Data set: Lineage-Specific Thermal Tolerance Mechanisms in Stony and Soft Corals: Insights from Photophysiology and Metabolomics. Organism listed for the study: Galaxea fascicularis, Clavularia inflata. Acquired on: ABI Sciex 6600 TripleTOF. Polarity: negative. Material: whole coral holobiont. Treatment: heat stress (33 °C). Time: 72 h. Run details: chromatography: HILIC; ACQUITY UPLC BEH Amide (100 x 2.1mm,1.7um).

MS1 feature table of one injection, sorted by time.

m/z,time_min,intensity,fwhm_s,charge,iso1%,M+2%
117.929,1.28,5.1e6,74,-,-,-
389.164,1.28,3.5e6,8,-,-,-
749.452,1.28,1.3e6,9,-,-,-
626.328,1.28,1.3e6,9,-,-,-
178.051,1.28,1.3e6,7,-,-,-
736.440,1.28,9.7e5,11,-,-,-
114.936,1.28,6.7e5,5,-,-,-
93.022,1.28,6.4e5,8,-,-,-
435.289,1.29,9.8e6,13,-,-,-
311.187,1.29,9.6e6,7,1,24,-
106.041,1.29,8.3e6,4,-,-,-
392.216,1.29,6.1e6,14,1,15,-
265.181,1.29,4.5e6,12,-,-,-
140.986,1.29,3.5e6,41,-,-,-
183.031,1.29,2.3e6,55,-,-,-
762.456,1.29,1.6e6,11,-,-,-
166.051,1.29,1.5e6,12,-,-,-
99.926,1.29,9.8e5,24,-,-,-
485.291,1.29,9.5e5,6,-,-,-
176.010,1.29,9.5e5,16,-,-,-
139.040,1.29,9.4e5,5,-,-,-
177.990,1.29,8.8e5,15,-,-,-
433.333,1.29,7.9e5,5,-,-,-
132.032,1.29,7.4e5,33,-,-,-
180.005,1.29,6.8e5,33,-,-,-
283.254,1.29,6.6e5,6,-,-,-
109.004,1.30,6.3e6,73,-,-,-
134.000,1.30,6.1e6,8,-,-,-
757.503,1.30,5.3e6,13,1,43,-
84.830,1.30,4.5e6,3,-,-,-
789.483,1.30,4.0e6,13,-,-,-
124.972,1.30,3.2e6,24,-,-,-
584.376,1.30,2.4e6,11,1,39,-
170.997,1.30,2.3e6,9,-,-,-
187.025,1.30,1.5e6,13,-,-,-
96.046,1.30,1.3e6,85,-,-,-
271.228,1.30,1.3e6,16,-,-,-
579.285,1.30,1.2e6,8,-,-,-
293.176,1.30,1.2e6,8,-,-,-
774.542,1.30,1.1e6,11,-,-,-
357.207,1.30,9.8e5,3,-,-,-
320.232,1.30,7.7e5,4,-,-,-
141.017,1.30,7.5e5,4,-,-,-
523.258,1.30,5.9e5,3,-,-,-
738.455,1.31,5.0e6,13,-,-,-
85.054,1.31,4.0e6,12,-,-,-
221.118,1.31,2.3e6,12,-,-,-
84.942,1.31,2.1e6,9,-,-,-
85.166,1.31,1.7e6,9,-,-,-
841.615,1.31,8.0e5,10,-,-,-
304.812,1.31,7.9e5,15,-,-,-
534.329,1.31,7.9e5,13,-,-,-
243.176,1.31,7.4e5,36,-,-,-
245.013,1.31,7.2e5,9,-,-,-
123.975,1.31,7.0e5,7,-,-,-
609.397,1.32,7.8e6,12,1,44,-
236.990,1.32,4.6e6,34,-,-,-
563.230,1.32,2.4e6,6,1,48,-
165.092,1.32,1.5e6,6,-,-,-
171.031,1.32,7.4e5,34,-,-,-
214.072,1.32,6.5e5,4,-,-,-
582.379,1.33,5.5e6,13,1,38,-
100.999,1.33,5.4e6,70,-,-,-
110.000,1.33,2.5e6,71,-,-,-
573.420,1.33,9.0e5,10,-,-,-
148.999,1.33,7.0e5,5,-,-,-
635.413,1.33,6.4e5,8,-,-,-
363.254,1.33,6.2e5,11,-,-,-
661.339,1.34,1.4e6,19,-,-,-
608.387,1.34,7.9e5,9,-,-,-
144.020,1.34,7.5e5,44,-,-,-
175.026,1.34,7.2e5,33,-,-,-
137.011,1.34,6.1e5,25,-,-,-
134.895,1.35,1.2e6,20,-,-,-
153.031,1.35,8.9e5,7,-,-,-
748.529,1.37,2.2e6,24,-,-,-
735.436,1.37,2.1e6,9,-,-,-
533.389,1.37,2.0e6,11,-,-,-
739.456,1.37,1.6e6,13,-,-,-
558.402,1.37,1.4e6,13,-,-,-
920.650,1.37,1.4e6,5,1,50,-
265.148,1.37,1.3e6,58,-,-,-
595.382,1.37,9.9e5,13,-,-,-
551.253,1.37,7.3e5,3,-,-,-
274.190,1.37,7.1e5,13,-,-,-
134.000,1.38,5.8e6,55,-,-,-
436.274,1.38,2.0e6,11,-,-,-
547.270,1.38,1.1e6,9,-,-,-
413.291,1.38,1.1e6,14,-,-,-
746.511,1.38,9.8e5,15,-,-,-
129.990,1.38,7.6e5,23,-,-,-
954.529,1.38,7.5e5,20,-,-,-
574.287,1.38,7.1e5,5,-,-,-
84.020,1.38,5.9e5,24,-,-,-
838.617,1.39,2.0e6,30,-,-,-
747.519,1.39,1.8e6,17,-,-,-
840.619,1.39,1.7e6,26,-,-,-
830.582,1.39,1.0e6,28,1,58,-
141.092,1.39,1.0e6,5,-,-,-
86.001,1.39,8.9e5,4,-,-,-
525.238,1.40,4.7e6,6,1,33,-
857.604,1.40,1.8e6,29,-,-,-
868.608,1.40,1.2e6,32,-,-,-
864.495,1.40,1.1e6,11,-,-,-
856.636,1.40,7.4e5,8,-,-,-
239.165,1.40,6.6e5,5,-,-,-
778.576,1.40,6.5e5,7,-,-,-
646.437,1.40,6.2e5,9,-,-,-
122.025,1.40,5.9e5,8,-,-,-
158.036,1.40,5.6e5,21,-,-,-
532.386,1.41,5.2e6,13,-,-,-
447.135,1.41,1.1e6,13,-,-,-
767.581,1.41,8.6e5,28,-,-,-
880.618,1.41,8.5e5,13,-,-,-
866.594,1.41,7.0e5,29,-,-,-
207.103,1.41,6.8e5,11,-,-,-
185.083,1.41,6.4e5,11,-,-,-
177.006,1.41,6.2e5,18,-,-,-
315.197,1.42,1.0e7,6,1,23,-
229.181,1.42,8.7e6,6,1,16,-
289.181,1.42,4.1e6,18,-,-,-
271.207,1.42,3.4e6,6,1,26,-
127.974,1.42,1.2e6,39,-,-,-
829.571,1.42,9.5e5,32,-,-,-
754.573,1.42,6.4e5,7,-,-,-
210.027,1.42,6.3e5,8,-,-,-
121.030,1.42,5.7e5,5,-,-,-
837.614,1.43,4.1e6,31,-,-,-
169.087,1.43,3.8e6,15,-,-,-
177.092,1.43,1.6e6,7,-,-,-
645.434,1.43,1.5e6,13,-,-,-
243.197,1.43,1.4e6,7,-,-,-
792.554,1.43,1.2e6,28,1,69,-
110.025,1.43,1.2e6,23,-,-,-
794.609,1.43,5.8e5,7,-,-,-
117.029,1.43,5.6e5,20,-,-,-
283.192,1.44,4.5e6,17,1,17,-
786.530,1.44,2.6e6,7,1,53,-
863.490,1.44,1.9e6,11,-,-,-
953.522,1.44,1.4e6,21,-,-,-
810.584,1.44,1.2e6,30,-,-,-
749.534,1.44,1.1e6,21,-,-,-
823.603,1.44,1.1e6,16,-,-,-
847.562,1.44,9.1e5,21,-,-,-
72.009,1.44,6.2e5,7,-,-,-
287.165,1.45,3.2e6,7,1,22,-
826.599,1.45,2.5e6,36,-,-,-
849.582,1.45,1.8e6,7,1,50,-
790.539,1.45,1.5e6,27,1,52,-
285.207,1.45,1.4e6,13,-,-,-
269.191,1.45,1.1e6,11,-,-,-
570.490,1.45,8.4e5,5,-,-,-
290.185,1.45,7.8e5,11,-,-,-
530.371,1.45,6.9e5,4,-,-,-
107.044,1.45,6.6e5,11,-,-,-
893.637,1.45,6.3e5,15,-,-,-
149.977,1.45,6.0e5,28,-,-,-
223.995,1.45,5.6e5,26,-,-,-
115.077,1.46,3.1e6,6,-,-,-
813.548,1.46,2.6e6,6,1,55,-
518.370,1.46,2.0e6,14,1,31,-
864.576,1.46,1.3e6,30,-,-,-
158.000,1.46,6.8e5,13,-,-,-
94.013,1.46,5.4e5,5,-,-,-
899.631,1.46,5.3e5,10,-,-,-
261.186,1.48,1.5e6,7,-,-,-
378.265,1.48,1.4e6,8,-,-,-
794.569,1.48,1.2e6,23,-,-,-
788.527,1.48,1.2e6,8,1,63,-
86.001,1.48,9.0e5,6,-,-,-
83.396,1.48,8.4e5,5,-,-,-
837.480,1.48,8.3e5,11,-,-,-
150.056,1.48,8.2e5,11,-,-,-
73.029,1.48,6.7e5,7,-,-,-
281.176,1.49,4.4e6,13,1,23,-
851.593,1.49,1.1e6,28,-,-,-
98.025,1.50,5.9e6,22,-,-,-
375.290,1.50,2.9e6,6,1,33,-
306.179,1.50,2.2e6,20,-,-,-
722.520,1.50,1.7e6,11,1,39,-
799.528,1.50,1.5e6,8,1,43,-
772.513,1.50,1.3e6,7,1,53,-
125.097,1.50,1.1e6,13,-,-,-
991.516,1.50,6.0e5,11,-,-,-
735.534,1.50,6.0e5,13,-,-,-
411.312,1.51,1.9e6,6,-,-,-
835.566,1.51,1.0e6,5,1,56,-
720.498,1.51,7.4e5,21,-,-,-
140.035,1.51,7.0e5,20,-,-,-
184.026,1.51,5.3e5,9,-,-,-
211.134,1.52,1.8e6,14,-,-,-
253.108,1.52,9.7e5,30,-,-,-
124.004,1.52,9.6e5,31,-,-,-
216.016,1.52,5.1e5,5,-,-,-
171.103,1.53,9.4e6,17,1,11,-
349.202,1.53,6.3e6,16,1,22,-
503.359,1.53,1.6e6,7,-,-,-
906.635,1.53,1.2e6,5,1,63,-
86.001,1.53,9.3e5,4,-,-,-
709.515,1.53,9.1e5,17,1,54,-
